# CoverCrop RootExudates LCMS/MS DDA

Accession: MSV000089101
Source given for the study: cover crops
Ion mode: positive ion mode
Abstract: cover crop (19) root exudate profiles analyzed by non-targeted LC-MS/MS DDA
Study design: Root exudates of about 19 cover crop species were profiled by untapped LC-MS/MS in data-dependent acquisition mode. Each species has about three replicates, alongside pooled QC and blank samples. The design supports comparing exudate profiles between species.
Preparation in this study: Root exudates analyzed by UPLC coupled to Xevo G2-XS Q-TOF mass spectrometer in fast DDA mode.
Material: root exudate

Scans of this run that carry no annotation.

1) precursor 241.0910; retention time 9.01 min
91.0547 999
105.0717 473
108.0981 159
115.0527 141
117.0734 90
119.0858 127
128.0554 187
128.0682 442
129.0682 544
131.0557 69
131.0944 186
135.0874 83
141.0751 172
143.0840 507
143.0930 216
144.0909 190
154.0766 166
155.0788 105
157.0650 96
157.1012 112
157.1075 76
158.1000 72
159.0226 251
165.0829 94
166.0774 96
171.0819 379
172.0836 262
172.0943 69
185.1336 331
199.0505 96
199.1126 186
200.0531 228
200.2057 148
226.0794 139
226.1105 96
227.0825 96

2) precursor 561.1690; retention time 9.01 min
384.1073 56
384.1211 41
499.1538 999
500.1594 405
515.1544 44
530.1691 185

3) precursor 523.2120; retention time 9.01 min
128.0504 47
130.0659 135
145.0533 137
160.0761 999
161.0792 61
259.1088 165
259.1245 45
301.1354 74
316.1469 55
317.1624 48
327.1158 106
345.1475 208
348.1765 50
402.1591 297
403.1692 121
416.1723 48
461.2013 40

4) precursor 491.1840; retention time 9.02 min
130.0653 185
344.1386 214
345.1497 41
402.1623 999
403.1639 211
416.1716 139
417.1797 84
446.2599 42
460.1909 148
461.2086 71

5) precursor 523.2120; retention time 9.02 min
117.0557 48
117.0614 44
130.0607 58
130.0723 81
145.0504 93
160.0753 999
160.0878 148
161.0799 106
217.0998 46
259.1100 100
289.1365 62
301.1324 88
316.1450 213
317.1421 55
317.1566 66
327.1165 88
344.1449 83
345.1414 83
345.1586 125
346.1541 53
402.1631 365
403.1612 201
415.1598 46
416.1733 93
439.2481 49
443.2020 40
460.1870 59
461.1925 63
461.2093 48
462.1978 47

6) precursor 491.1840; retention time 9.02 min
95.0916 51
130.0654 284
131.0720 63
136.9381 54
186.0623 49
198.9458 59
249.0529 49
259.0960 54
279.1635 71
290.0976 68
299.1140 106
300.0615 57
303.2429 144
344.1279 65
344.1426 150
344.1574 54
345.1509 87
369.0886 54
369.1734 109
376.3112 47
384.2097 52
401.1739 55
402.1604 999
403.1588 252
408.1419 60
409.7656 51
411.3051 63
416.1829 182
426.1357 95
431.2137 52
451.1747 49
455.1768 63
459.1777 62
459.1949 92
460.1988 283
461.1976 191

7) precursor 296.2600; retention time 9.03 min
67.0579 386
77.0371 181
79.0513 219
81.0670 291
93.0761 215
95.0846 999
97.0997 305
109.1002 801
109.1067 308
111.0861 248
119.0941 234
121.1014 458
124.1248 157
133.0993 200
133.1116 176
135.0812 210
137.1013 553
138.1057 167
148.1222 186
149.0977 167
149.1351 339
151.1539 148
169.1103 176
173.1381 156
177.1626 191
179.1485 186
179.1817 153
184.0906 229
189.1349 353
193.1609 176
194.1013 219
205.1991 148
207.0854 167
212.1376 181
251.1790 191
253.1459 153

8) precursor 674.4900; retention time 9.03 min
59.0494 99
59.0549 43
115.0748 131
117.0916 999
117.0987 258
118.0947 44
173.1133 51
175.1330 802
176.1313 89
176.1443 143
233.1743 225
233.1875 106
289.1650 54
291.2196 141
304.9432 48
349.2593 57
465.2317 55
604.8318 40
657.4785 137
669.7010 61
674.4892 102

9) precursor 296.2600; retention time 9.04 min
57.0710 150
81.0697 415
83.0901 300
85.1054 229
93.0735 549
95.0522 115
95.0846 411
95.0911 145
107.0840 202
109.1028 999
111.1218 249
116.0531 122
121.1021 186
123.1129 176
129.0732 130
139.1129 158
145.1047 328
149.1385 150
170.9284 130
179.1392 130
183.0504 130
186.1347 130
191.1478 130
193.1005 130
194.1130 117
195.1275 202
196.1081 122
199.1373 162
203.1849 126
210.1248 174
221.2016 228
224.1427 149
238.1688 178
253.1729 138
266.1902 253
282.1692 138

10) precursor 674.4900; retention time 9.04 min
59.0500 158
115.0753 240
117.0913 999
118.0992 95
119.1024 50
133.0919 48
160.0716 91
160.0801 53
175.1323 494
176.1400 60
233.1720 477
234.1811 55
291.2200 283
349.2555 51
349.2713 42
356.0641 59
361.1256 48
465.7025 44
477.1621 81
483.3554 59
514.2838 42
515.2257 60
560.2831 45
643.2237 64
656.8174 84
666.7490 93
674.4996 144

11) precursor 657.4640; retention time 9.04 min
59.0443 70
99.0883 77
102.0555 48
115.0724 92
117.0932 999
160.0795 136
166.0624 60
175.1282 165
175.1363 240
175.1455 157
176.1391 76
233.1815 145
241.1545 49
263.2311 60
276.1043 44
305.1634 44
326.2654 46
354.2242 85
356.1393 56
357.1513 58
367.1453 48
390.1641 53
413.1201 44
420.0773 88
450.0565 48
452.2419 60
485.7505 60
492.2107 58
498.6909 125
511.2579 46
517.3311 46
526.2365 63
534.2816 99
581.2482 67
614.3474 113
617.0276 53

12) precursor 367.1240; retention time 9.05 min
83.0498 229
136.0732 138
137.0625 584
137.0975 197
140.0080 144
143.0640 236
155.9962 170
189.1343 184
198.9646 999
198.9740 281
208.1732 190
215.0231 138
216.9057 223
229.1145 170
229.1348 144
234.1458 164
238.0895 223
250.0871 210
251.1297 197
256.2019 210
266.1910 144
274.1917 420
278.1718 138
280.1640 229
281.1450 177
285.0556 157
285.1057 157
293.1541 216
307.2032 262
308.1790 210
311.0567 210
322.1306 157
326.1776 420
326.2073 157
327.1567 326
331.6768 157

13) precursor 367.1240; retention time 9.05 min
67.0582 296
87.9240 242
109.0636 124
110.0723 118
118.9944 142
151.9924 112
163.0734 118
163.1450 148
165.0545 154
180.1780 148
185.0521 130
192.9997 124
198.9666 999
200.1153 148
212.2433 213
219.1297 343
226.8654 136
234.1021 166
254.2292 118
257.0983 148
281.1431 260
293.1350 130
297.0984 142
303.2643 195
310.1253 118
312.1026 325
321.1673 160
324.1643 148
326.9621 124
327.1789 171
327.1982 118
327.2622 118
332.1562 160
342.1197 118
349.1902 118
350.2122 124

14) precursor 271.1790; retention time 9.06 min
77.0062 168
81.0716 597
83.0531 196
86.0665 182
91.0571 258
94.0754 210
95.0836 999
95.0923 210
97.0488 265
97.1079 384
99.0675 203
105.0745 189
109.0647 168
123.1151 286
129.0101 168
138.1309 161
146.0696 175
154.0748 412
155.0857 307
157.1045 572
166.0845 168
171.1057 203
172.1131 445
172.1227 231
185.1027 168
185.1310 168
190.1218 182
198.1304 293
200.1158 245
201.1014 161
201.1149 622
214.1475 168
224.1365 168
230.1403 594
243.0953 461
253.1681 363

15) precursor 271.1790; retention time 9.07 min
67.0541 439
69.0679 653
81.0684 426
81.0739 880
84.0874 439
95.0834 398
109.0993 452
109.1071 683
121.9963 286
123.1117 447
123.1224 877
123.9448 357
124.1203 265
131.0849 602
133.1025 245
137.1350 744
139.1526 306
141.0208 316
143.0950 367
146.0644 245
147.0850 408
155.0823 449
157.1003 296
171.1089 693
172.1099 524
172.1168 537
189.0668 286
197.1283 479
201.1147 852
215.0764 255
232.2165 377
242.1552 347
243.1786 306
253.1779 999
256.1010 418
260.8672 245

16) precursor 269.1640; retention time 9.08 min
67.0594 240
81.0773 232
98.9837 152
107.0844 336
107.0933 275
109.0945 190
109.1035 139
109.1084 139
120.9962 198
123.1191 185
130.0741 131
143.0703 194
149.1297 181
158.1924 143
168.0915 173
171.1026 585
171.1116 545
171.1277 177
172.1183 173
181.0921 185
181.1100 173
183.1148 173
186.0942 578
198.1033 253
199.1294 316
199.1371 211
200.1091 382
214.1189 194
214.1313 515
217.2127 202
222.1438 139
223.1347 384
228.1367 253
228.1792 421
241.1894 158
252.1771 999

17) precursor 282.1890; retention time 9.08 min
79.0568 251
81.0770 344
85.0322 139
95.0917 686
105.0397 195
105.0647 133
107.0834 210
109.1046 390
109.1084 152
115.0573 287
134.1003 325
135.1192 133
147.1234 149
149.0295 128
154.0871 195
159.0752 128
163.1548 219
187.1170 128
200.2017 133
202.0748 154
209.1202 241
210.1357 406
211.1322 190
212.1429 298
224.1468 241
229.1321 149
231.2156 155
238.1524 139
239.1265 133
239.1700 559
240.0700 144
256.0913 212
256.1006 164
267.2021 190
268.0388 169
282.1927 999

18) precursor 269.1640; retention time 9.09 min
69.0790 285
80.0661 473
81.0707 388
95.0862 281
107.0834 124
107.0947 144
109.1007 374
121.0985 268
123.1144 117
137.1382 100
143.0498 134
149.1335 274
155.0957 178
163.1451 134
171.1019 343
171.1214 100
184.1189 289
186.0963 278
196.1212 96
198.0997 106
199.0927 158
200.1066 364
210.2084 103
214.1257 535
219.2076 347
226.1488 148
227.1645 124
228.1336 137
228.1860 309
236.1460 101
237.1522 171
240.1590 124
241.1589 141
252.1654 229
252.1791 999
255.1676 135

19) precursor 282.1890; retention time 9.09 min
81.0744 718
95.0838 247
96.0632 370
103.0286 516
107.0876 303
109.0999 584
120.0996 999
134.0946 528
137.1313 550
148.1195 258
158.0614 269
163.1450 808
167.0663 281
171.1057 399
172.0755 382
175.1014 269
181.0780 438
182.0187 628
189.1516 258
191.0919 281
194.0534 247
195.0929 898
200.1522 348
201.0506 281
204.0516 426
210.1216 269
212.1431 314
214.1237 370
222.1079 415
223.1143 331
224.0993 370
226.1558 314
239.1586 426
264.1782 505
267.1012 460
267.1663 300

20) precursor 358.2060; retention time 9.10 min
81.0768 460
95.0857 198
96.0954 163
100.1113 170
107.0883 191
110.9740 248
111.0549 198
119.0233 198
121.1060 255
129.9766 354
136.1270 248
149.1340 241
162.1006 226
171.1182 297
177.1037 163
181.1087 276
190.0915 184
191.1425 163
192.1496 481
223.0924 510
255.9752 418
260.2443 219
261.1813 170
271.1436 177
302.1672 699
302.1824 999
303.1735 453
312.1141 184
312.2895 481
316.9061 198
317.2022 580
318.2456 163
318.2536 348
341.2129 368
342.0511 439
358.2094 209

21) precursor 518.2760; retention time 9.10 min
199.1565 133
271.1388 325
278.0647 108
289.1859 130
299.1366 136
299.1818 233
300.1479 115
303.0879 115
303.1581 891
317.1768 872
318.1772 274
331.1494 174
331.1691 118
340.1153 174
345.1755 123
346.1811 141
349.1973 587
349.2115 306
350.2146 272
359.1927 154
360.1901 151
363.1749 197
363.2016 180
367.1561 108
377.1945 999
377.2115 440
378.2054 734
378.2295 108
381.2217 137
381.2381 163
395.6903 110
409.2221 290
441.2427 121
469.2267 105
473.2169 113
518.2823 167

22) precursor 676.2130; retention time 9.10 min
199.0304 43
326.0751 152
409.1566 873
410.1576 172
426.1743 50
535.1039 50
583.1670 65
583.1901 122
584.1852 349
585.1948 55
614.1911 999
615.1910 161
615.2135 77

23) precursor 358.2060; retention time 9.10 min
70.0719 625
81.0736 330
148.0795 232
149.0955 205
150.0998 187
160.0249 178
175.1472 196
179.1507 232
181.0610 241
183.0661 187
199.0707 178
208.1082 321
211.1237 294
220.1784 241
222.1146 223
228.1699 241
235.1083 232
235.1504 187
244.1674 214
249.1373 366
260.1578 205
264.1090 250
273.1252 366
274.1696 740
277.2251 187
284.1015 250
301.1315 232
302.1763 687
312.2157 205
317.1845 348
317.1971 513
319.2172 241
327.1494 187
340.3400 999
341.2620 339
345.7855 214

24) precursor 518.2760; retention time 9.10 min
160.0767 45
227.1664 50
254.1255 68
271.1214 60
271.1347 182
285.0640 48
289.1809 160
299.1830 50
303.1497 76
303.1656 260
304.1648 98
317.1661 166
317.1806 301
321.2016 45
331.1525 299
335.1885 68
345.1472 58
345.1681 79
346.1754 77
349.2006 446
350.2099 72
353.2290 51
359.1850 47
363.1679 51
363.1891 299
377.1955 999
378.2027 220
378.2220 127
381.2311 148
382.2309 103
391.2163 80
395.2267 48
409.2191 77
441.2293 47
469.2484 63
501.3608 46

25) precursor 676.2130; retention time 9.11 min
197.0122 51
268.1054 43
279.0902 57
280.1012 69
281.1046 112
311.1159 152
326.0656 150
409.1555 693
410.1653 192
454.1133 52
455.1234 49
482.1390 41
583.1763 215
584.1804 269
614.1879 999
615.1930 419

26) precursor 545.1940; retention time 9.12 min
167.1083 50
225.0714 80
239.0814 209
305.1512 54
311.1178 284
312.1185 65
354.1255 753
355.1284 999
356.1302 106
441.1707 50
470.1854 41
483.1841 235
484.1736 52
484.1914 103

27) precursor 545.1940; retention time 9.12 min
137.1258 53
161.1191 71
165.0936 49
221.1263 56
231.1474 145
240.0797 88
259.1262 130
267.1317 51
290.1023 79
296.9571 58
305.1328 54
311.1116 105
311.1265 139
312.1166 79
318.1314 81
324.0630 60
354.1238 999
355.1212 540
355.1345 490
356.1407 72
370.1066 56
385.1783 133
386.1669 71
412.1904 53
415.2151 98
419.0963 53
437.9347 51
444.1356 69
483.1785 594
484.1288 49
484.1803 182
485.1715 47
485.1962 58
486.2035 49
487.1926 66
528.1885 64

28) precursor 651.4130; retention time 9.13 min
87.0457 451
97.0641 439
133.0990 341
140.0709 707
147.0858 341
160.0793 292
207.0755 256
234.1297 999
253.1294 390
277.1125 329
304.1382 402
304.7438 244
312.2051 244
346.1052 560
353.2383 256
355.3197 451
363.2596 731
385.1870 244
415.1828 244
422.3016 524
427.2149 268
430.1287 256
443.2688 353
444.6734 426
466.2320 244
471.3082 390
504.4094 292
550.2332 256
577.3452 304
589.2708 268
596.1846 280
606.3147 280
610.9670 280
611.2983 439
615.3878 341
621.3231 755

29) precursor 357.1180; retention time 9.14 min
88.0406 272
95.0933 246
109.1084 159
119.0844 135
135.0794 120
135.0904 265
145.0545 124
149.0330 198
149.0974 159
151.0810 106
163.1483 251
172.9875 116
173.1403 140
179.1125 140
181.0757 241
191.1402 310
191.1466 999
219.1503 270
221.0755 149
221.1156 116
221.1378 174
223.1705 203
225.0609 125
229.1260 116
241.1227 111
245.1729 116
270.0430 135
275.2090 120
278.1808 111
286.1173 145
298.2681 400
312.2889 222
316.2007 125
317.1936 445
317.2122 266
322.2190 203

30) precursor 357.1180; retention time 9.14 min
104.1070 132
129.0694 120
133.0614 126
135.0824 180
135.1158 228
137.0963 120
142.0897 126
143.0714 120
145.0988 126
150.1028 168
163.1489 138
164.1226 138
164.1490 150
168.0998 120
169.0843 168
177.1317 138
182.1580 120
191.1356 385
191.1525 463
209.1554 126
219.1393 927
221.1134 168
224.0065 397
225.0902 120
229.1770 150
251.1681 178
267.0051 132
276.1655 126
279.1577 240
283.1024 234
298.2626 120
298.2767 120
315.1761 246
316.2000 481
317.2021 999
351.0550 126

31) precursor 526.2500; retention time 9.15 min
110.0347 235
123.0384 45
124.0457 49
138.0656 170
160.0751 46
207.0619 47
210.0839 999
210.0941 239
211.0922 430
212.0955 100
237.1137 133
238.1228 42
249.1211 41
294.1165 45
309.1238 118
309.1435 78
310.1364 163
311.1536 116
312.1495 44
338.1669 55
373.0885 47
378.8705 99
403.2171 45
421.7597 41
426.2257 48
426.2466 45
481.1736 50
498.3241 47

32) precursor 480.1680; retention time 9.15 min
117.0570 108
145.0534 201
160.0752 917
161.0778 49
161.0864 47
255.1006 65
270.0814 69
271.0759 94
271.0872 53
272.0896 45
307.0860 42
385.1197 141
386.1276 999
386.1414 408
387.1364 546
388.1389 84
439.2446 116
439.2649 73

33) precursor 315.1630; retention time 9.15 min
91.0503 183
91.0592 191
99.0859 183
115.0493 183
123.0454 452
131.0811 243
133.1078 243
145.0585 183
145.0679 226
146.1049 278
155.0834 200
163.1107 469
190.1607 235
195.1156 374
199.0870 235
200.1199 200
207.1197 261
209.1365 495
222.0801 191
227.1386 339
228.1692 243
229.1401 191
230.1078 252
230.1927 626
234.1388 217
255.0895 261
257.0906 313
272.1145 235
273.2027 304
274.1766 261
274.2047 413
274.2169 999
283.1050 226
298.0607 209
300.0912 226
300.1825 209

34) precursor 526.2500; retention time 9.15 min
110.0351 230
111.0409 81
123.0419 193
138.0710 77
139.0705 109
209.0777 41
210.0870 999
211.0873 182
211.0954 350
212.0912 83
238.1091 61
238.1216 85
309.1345 222
310.1409 151
311.1352 63
311.1488 119
312.1584 81
496.1767 49
509.8102 56

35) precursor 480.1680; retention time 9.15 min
117.0537 47
145.0505 172
160.0758 868
161.0835 69
271.0873 140
272.0948 62
370.1254 49
385.1236 64
386.1301 999
387.1371 605
388.1417 70
418.1501 56
421.1552 81
439.2485 99

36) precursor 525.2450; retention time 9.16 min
110.0340 161
123.0418 85
138.0665 61
210.0867 999
211.0921 83
309.1315 133
311.1473 116

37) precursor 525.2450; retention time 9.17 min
110.0350 179
123.0404 50
138.0661 55
210.0863 999
211.0910 77
309.1313 160
311.1483 160
425.2186 41

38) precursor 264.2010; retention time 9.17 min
67.0548 263
83.0846 204
91.0575 306
93.0624 197
105.0780 197
107.0908 175
109.1072 182
121.0284 153
123.1103 212
129.0733 430
132.0598 160
140.1497 219
143.0704 292
147.1180 270
149.0278 379
149.0965 160
150.0876 175
151.9271 160
154.0769 182
154.1262 255
165.1340 153
181.0837 190
182.1676 212
190.1659 168
194.1013 153
205.1959 182
209.1067 204
210.1314 182
221.1211 168
221.1288 219
222.1384 212
234.2252 241
235.1355 999
236.1401 219
248.1492 678
249.1426 277

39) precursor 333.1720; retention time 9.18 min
80.0541 80
91.0595 87
121.1036 53
251.1389 58
276.1021 999
287.1002 59
293.1927 100

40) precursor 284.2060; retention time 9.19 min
95.0850 118
95.0905 241
119.9742 88
122.1086 95
132.0842 81
138.1335 115
144.0942 88
146.0776 108
148.1224 81
158.0588 81
164.1583 91
184.1176 200
185.1198 603
187.0667 129
195.0949 135
199.1376 195
206.0720 98
209.1183 85
211.1616 88
213.1311 210
213.1512 274
225.0744 91
226.1624 122
227.1701 135
228.1714 125
238.1742 139
240.1828 95
241.1800 88
243.1067 152
250.1568 142
251.1720 163
266.1935 999
267.1898 108
267.2087 115
268.1223 311
284.2047 139
